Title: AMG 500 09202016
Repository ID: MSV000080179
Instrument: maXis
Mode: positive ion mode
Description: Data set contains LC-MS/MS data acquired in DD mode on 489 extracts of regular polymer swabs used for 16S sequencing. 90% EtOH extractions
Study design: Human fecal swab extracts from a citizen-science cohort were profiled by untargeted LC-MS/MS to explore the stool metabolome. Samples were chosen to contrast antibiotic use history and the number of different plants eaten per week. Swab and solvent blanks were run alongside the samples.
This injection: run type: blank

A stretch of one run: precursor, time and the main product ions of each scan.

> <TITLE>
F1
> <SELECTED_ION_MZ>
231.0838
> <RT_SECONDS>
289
95.0827: 102
102.0336: 89
145.0129: 111
146.9225: 57
147.0978: 105
147.1670: 83
155.0063: 57
184.9307: 108
212.1675: 108
213.1149: 99
229.0955: 99
231.0849: 1000

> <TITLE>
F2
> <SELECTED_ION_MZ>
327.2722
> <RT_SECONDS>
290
77.0046: 547
78.0060: 263
85.1067: 92
95.0169: 1000
103.0554: 150
107.0505: 110
109.1045: 196
111.1148: 122
113.0243: 217
114.0233: 135
117.0745: 104
121.0839: 101
121.1035: 107
123.0471: 128
129.0118: 92
131.0534: 101
131.0863: 116
133.1021: 119
135.0500: 107
135.1181: 110
147.1430: 147
159.0906: 110
161.0898: 107
165.0893: 131
171.0164: 125
181.1568: 101
219.1700: 95
229.1738: 135
266.2857: 138
282.2447: 131
286.9660: 98
287.9714: 107
291.2310: 101
325.1772: 141
325.2667: 174
327.2704: 633

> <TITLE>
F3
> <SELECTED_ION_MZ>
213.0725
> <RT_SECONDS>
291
83.0840: 68
97.1021: 85
111.1185: 102
113.0908: 136
115.0761: 99
127.0869: 107
151.0900: 82
172.9762: 99
177.0934: 76
195.1178: 172
207.1476: 54
213.0741: 1000

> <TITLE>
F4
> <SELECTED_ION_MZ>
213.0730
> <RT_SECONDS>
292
86.1028: 124
89.0605: 44
95.0877: 152
96.0836: 168
107.0894: 136
133.0874: 208
153.0899: 168
158.0285: 164
162.0041: 112
167.1071: 96
172.1647: 124
177.1643: 296
195.1263: 148
195.1424: 192
198.1312: 212
213.0737: 1000

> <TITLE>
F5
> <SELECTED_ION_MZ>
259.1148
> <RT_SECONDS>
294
83.0885: 90
97.0937: 46
115.0540: 42
134.9980: 73
139.1476: 77
149.0419: 65
163.0197: 46
164.1480: 62
167.0540: 92
197.1904: 69
209.1387: 75
219.0795: 42
220.8816: 48
240.2321: 121
240.2607: 62
241.2241: 63
245.0300: 73
257.0424: 35
257.0985: 65
259.1149: 1000

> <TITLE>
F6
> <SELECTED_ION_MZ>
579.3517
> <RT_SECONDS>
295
81.0686: 33
83.0833: 30
89.0592: 19
95.0858: 36
107.0836: 21
121.1020: 50
125.0931: 20
133.0842: 21
134.1060: 20
145.1037: 38
159.1124: 37
174.0973: 20
175.1491: 23
205.1981: 27
215.1564: 24
223.1514: 22
227.1840: 22
255.2305: 46
271.1617: 24
283.2615: 32
295.2847: 24
298.0414: 20
347.6548: 21
350.2399: 20
367.7309: 22
378.2576: 23
399.2829: 28
459.3161: 41
460.3199: 33
468.9705: 21
519.3307: 21
576.4262: 35
577.3604: 23
577.4185: 60
577.8333: 21
579.3514: 1000

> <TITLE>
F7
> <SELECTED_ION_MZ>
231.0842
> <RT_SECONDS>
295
85.0266: 111
107.0839: 131
166.9089: 66
170.0908: 166
175.1161: 163
184.1390: 80
185.0779: 131
231.0837: 1000

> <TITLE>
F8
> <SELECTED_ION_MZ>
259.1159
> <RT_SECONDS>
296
85.0999: 48
86.0949: 26
95.0807: 21
99.1142: 19
107.0841: 30
108.0840: 33
109.1012: 78
122.0694: 24
133.1088: 34
134.0989: 25
147.0862: 32
148.9340: 19
167.0565: 56
168.1331: 19
169.1500: 12
183.0286: 34
186.0856: 27
197.1234: 31
199.1593: 35
202.0533: 28
222.2363: 31
224.1746: 31
239.2079: 39
239.2381: 38
240.2421: 31
240.7811: 11
257.2353: 21
259.1147: 1000

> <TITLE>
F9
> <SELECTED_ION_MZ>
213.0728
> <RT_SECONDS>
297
81.0332: 101
83.0861: 68
87.0057: 118
89.0538: 85
95.0830: 118
97.1048: 112
106.0734: 104
129.0511: 101
133.0898: 96
171.0829: 74
177.1634: 58
195.1209: 148
206.1288: 99
213.0730: 1000

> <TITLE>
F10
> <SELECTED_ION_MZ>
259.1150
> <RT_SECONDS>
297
90.0648: 38
95.0851: 24
96.0887: 21
97.1028: 36
127.0561: 31
134.0411: 31
141.9858: 16
147.1227: 30
149.0425: 46
165.0001: 28
167.0517: 111
171.0933: 24
175.1545: 36
223.2122: 30
230.2506: 37
236.8812: 67
239.2296: 17
240.2365: 40
241.1905: 39
259.1146: 1000

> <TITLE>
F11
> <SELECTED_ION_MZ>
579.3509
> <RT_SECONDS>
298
81.0714: 34
83.0891: 37
109.0990: 46
121.1018: 80
129.0936: 30
130.0764: 33
145.1035: 31
149.1369: 37
151.1045: 50
193.1989: 32
203.1797: 42
215.1450: 28
227.0484: 32
255.2345: 115
282.2463: 30
283.2624: 89
287.1100: 36
296.2100: 28
311.2219: 30
316.7684: 55
338.1865: 30
399.2900: 61
400.2831: 33
428.7451: 42
433.7346: 36
459.3029: 81
460.3403: 37
475.3922: 31
501.3961: 30
519.3178: 48
576.0124: 38
576.3726: 33
576.4125: 34
577.3127: 54
577.3565: 62
579.3513: 1000

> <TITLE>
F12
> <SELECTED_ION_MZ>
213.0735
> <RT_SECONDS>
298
83.0869: 143
85.0621: 88
97.0964: 67
109.0993: 60
124.0403: 81
133.0999: 58
136.0904: 83
149.1317: 97
167.0092: 60
170.9995: 104
189.0040: 55
195.1246: 90
195.1465: 127
213.0711: 1000

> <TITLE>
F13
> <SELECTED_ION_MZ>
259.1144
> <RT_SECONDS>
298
83.0872: 40
111.1155: 58
121.0904: 16
129.1239: 54
146.9748: 48
147.0604: 29
148.0866: 34
155.1439: 24
167.0547: 135
171.1183: 33
178.0425: 34
197.1784: 59
213.1092: 48
216.0207: 45
231.8504: 48
235.1541: 36
239.1721: 49
239.2349: 45
240.2342: 45
259.1163: 1000

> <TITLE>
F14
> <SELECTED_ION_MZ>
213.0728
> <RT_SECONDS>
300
97.1023: 48
101.0250: 50
131.9284: 43
133.0736: 57
153.1282: 57
186.9897: 68
191.0043: 45
193.9161: 47
195.1198: 184
195.1874: 40
196.0980: 57
196.1237: 40
203.0587: 38
213.0714: 1000

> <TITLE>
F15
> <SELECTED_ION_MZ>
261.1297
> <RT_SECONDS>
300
121.0610: 93
135.1217: 154
150.9145: 87
151.1062: 87
159.1151: 58
169.0549: 238
189.1067: 87
200.0049: 128
230.8674: 90
247.1014: 142
261.1288: 1000

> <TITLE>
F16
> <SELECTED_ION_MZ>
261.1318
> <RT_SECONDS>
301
93.0691: 40
95.0859: 61
107.0756: 57
121.1012: 69
157.1203: 57
199.1710: 53
202.1535: 87
216.0984: 89
218.9200: 65
259.1146: 146
261.1294: 1000

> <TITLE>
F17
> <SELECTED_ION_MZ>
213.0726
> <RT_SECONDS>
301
95.0861: 128
97.1002: 119
109.1074: 220
115.0732: 137
121.0977: 137
134.9723: 207
155.0821: 269
170.0791: 119
183.0974: 185
195.1302: 326
213.0731: 1000

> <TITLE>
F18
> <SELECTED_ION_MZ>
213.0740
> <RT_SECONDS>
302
83.0864: 49
85.0654: 49
86.0995: 110
88.9092: 61
89.0608: 45
95.0857: 61
121.1007: 65
129.0686: 71
159.1046: 61
177.1245: 63
184.9335: 61
194.1085: 82
195.1278: 86
195.1720: 45
213.0727: 1000

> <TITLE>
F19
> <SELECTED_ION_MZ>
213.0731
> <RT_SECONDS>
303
89.0581: 129
105.0494: 146
111.1079: 81
127.0726: 74
133.0834: 152
138.0076: 68
150.9462: 91
177.1042: 97
193.1532: 117
195.1225: 214
200.1075: 133
213.0759: 1000

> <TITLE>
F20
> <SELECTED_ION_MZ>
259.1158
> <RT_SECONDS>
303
122.1041: 42
149.0470: 87
169.0525: 37
173.1360: 35
185.0444: 39
199.1759: 38
236.9218: 37
240.2409: 29
255.2508: 13
259.1131: 1000

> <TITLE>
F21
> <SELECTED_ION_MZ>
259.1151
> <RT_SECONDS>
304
89.0623: 103
95.0861: 91
102.0865: 89
103.0746: 98
109.1015: 153
113.0588: 81
134.0860: 55
161.1306: 65
167.0579: 108
199.1460: 55
199.1682: 65
212.2415: 77
225.0446: 93
239.2355: 160
240.2423: 93
241.1517: 74
241.2526: 72
257.0944: 55
259.1137: 1000

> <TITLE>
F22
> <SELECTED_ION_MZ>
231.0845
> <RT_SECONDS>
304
95.0872: 104
96.0879: 104
113.1000: 118
148.9822: 92
155.1065: 130
185.0790: 89
194.1323: 78
195.1331: 58
195.1739: 104
199.0005: 124
205.1238: 75
212.1359: 92
221.0752: 95
225.1859: 156
231.0841: 1000

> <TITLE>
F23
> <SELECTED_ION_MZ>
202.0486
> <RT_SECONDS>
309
95.0854: 55
102.0911: 74
155.9685: 51
156.9842: 67
177.9618: 120
186.0042: 44
197.0097: 71
198.1392: 92
202.0489: 1000

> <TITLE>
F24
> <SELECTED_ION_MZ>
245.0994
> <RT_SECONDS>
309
109.0981: 86
113.1330: 98
125.0966: 94
136.9929: 51
147.1229: 148
173.1068: 113
173.9904: 90
176.1296: 109
178.9943: 133
204.1247: 145
205.0928: 90
221.1487: 137
245.0982: 1000

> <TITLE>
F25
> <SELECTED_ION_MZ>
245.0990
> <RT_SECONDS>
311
81.0347: 57
124.0902: 176
126.1052: 64
131.0820: 57
149.1390: 53
165.1100: 62
169.1185: 55
199.0675: 57
209.1098: 62
245.1023: 1000

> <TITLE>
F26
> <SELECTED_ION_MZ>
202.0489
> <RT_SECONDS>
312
95.0969: 105
109.1025: 95
131.1055: 108
155.9734: 101
183.1414: 49
183.9012: 75
189.1287: 108
191.0977: 121
200.1470: 75
202.0499: 1000

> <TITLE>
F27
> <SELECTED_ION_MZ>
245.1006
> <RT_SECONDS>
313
103.0084: 182
124.0848: 76
147.1217: 149
169.0437: 146
177.1665: 116
180.1275: 218
199.0964: 95
212.1474: 218
217.1574: 135
221.1483: 342
237.0836: 65
245.0982: 1000

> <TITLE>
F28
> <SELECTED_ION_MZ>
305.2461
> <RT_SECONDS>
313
91.0514: 48
109.0998: 79
113.0562: 114
119.0005: 74
121.0825: 62
127.1520: 85
137.0075: 114
140.1184: 59
145.0997: 64
149.1291: 22
155.0165: 79
171.0139: 159
172.0208: 105
189.1624: 40
192.1743: 60
195.1370: 65
199.1659: 154
205.1067: 59
209.1279: 53
223.1226: 114
239.0296: 47
239.1153: 59
247.2185: 32
263.1909: 53
266.9042: 42
267.8673: 23
287.2268: 35
288.2606: 23
289.0499: 45
297.2150: 65
303.1340: 124
303.1929: 102
303.3004: 67
305.2479: 1000

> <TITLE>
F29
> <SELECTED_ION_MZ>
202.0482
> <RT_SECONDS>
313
78.9978: 106
97.1044: 77
116.0313: 86
163.0272: 93
167.1419: 66
171.0159: 71
188.1190: 82
202.0467: 1000

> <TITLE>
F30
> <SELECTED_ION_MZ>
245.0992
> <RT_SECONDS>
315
116.0024: 60
134.0116: 71
148.9766: 66
165.0773: 73
170.9958: 42
193.0731: 46
228.1839: 51
243.2846: 62
245.0990: 1000
